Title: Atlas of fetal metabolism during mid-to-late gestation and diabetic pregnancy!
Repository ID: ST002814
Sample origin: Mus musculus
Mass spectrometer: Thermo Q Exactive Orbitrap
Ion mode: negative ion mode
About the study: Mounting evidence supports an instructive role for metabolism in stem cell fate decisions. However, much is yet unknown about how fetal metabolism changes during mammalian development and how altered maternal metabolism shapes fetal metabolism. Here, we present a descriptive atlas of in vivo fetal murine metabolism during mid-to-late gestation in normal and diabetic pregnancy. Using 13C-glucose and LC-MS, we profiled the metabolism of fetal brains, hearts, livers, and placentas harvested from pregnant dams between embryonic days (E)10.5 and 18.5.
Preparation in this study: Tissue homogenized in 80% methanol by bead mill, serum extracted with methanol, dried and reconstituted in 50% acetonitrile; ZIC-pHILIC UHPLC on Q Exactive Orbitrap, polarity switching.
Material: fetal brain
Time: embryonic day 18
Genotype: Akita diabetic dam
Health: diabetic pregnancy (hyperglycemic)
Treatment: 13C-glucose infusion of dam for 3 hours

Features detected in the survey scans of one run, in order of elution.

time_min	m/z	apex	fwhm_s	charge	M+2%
12.09	184.966	8.3e4	113	-	-
12.09	118.925	7.4e4	42	-	-
12.09	250.035	6.8e4	90	-	-
12.09	158.942	6.5e4	89	-	-
12.09	180.956	5.5e4	66	1	-
12.09	222.914	5.4e4	73	-	-
12.09	166.956	4.5e4	99	-	-
12.09	224.914	4.5e4	80	-	-
12.09	204.912	4.0e4	73	-	-
12.09	206.948	3.7e4	77	-	-
12.09	246.929	3.7e4	42	-	-
12.09	178.902	3.5e4	45	-	-
12.09	268.070	2.4e4	80	-	-
12.09	156.919	2.1e4	38	-	-
12.09	272.017	2.1e4	73	-	-
12.09	134.971	1.8e4	83	-	-
12.09	350.859	1.8e4	45	-	-
12.09	162.959	1.6e4	31	-	-
12.09	244.904	1.5e4	70	-	-
12.09	158.974	1.5e4	70	-	-
12.09	314.885	1.4e4	55	-	-
12.09	294.902	1.3e4	70	-	-
12.09	132.983	1.3e4	66	-	-
12.09	258.890	1.2e4	76	-	-
12.09	377.981	1.2e4	28	-	-
12.09	280.904	1.1e4	17	-	-
12.09	189.957	1.1e4	59	-	-
12.09	262.906	1.0e4	17	-	-
12.09	172.975	9.3e3	28	-	-
12.09	354.877	9.2e3	31	-	-
12.09	107.049	8.8e3	89	-	-
12.09	320.894	8.6e3	24	-	-
12.15	122.966	1.5e5	83	-	-
12.15	188.938	9.8e4	77	-	-
12.15	140.976	6.4e4	80	-	-
12.15	228.930	5.2e4	66	-	-
12.15	182.936	4.6e4	38	-	-
12.15	172.969	3.9e4	80	-	-
12.15	250.946	3.9e4	77	-	-
12.15	136.960	3.4e4	133	-	-
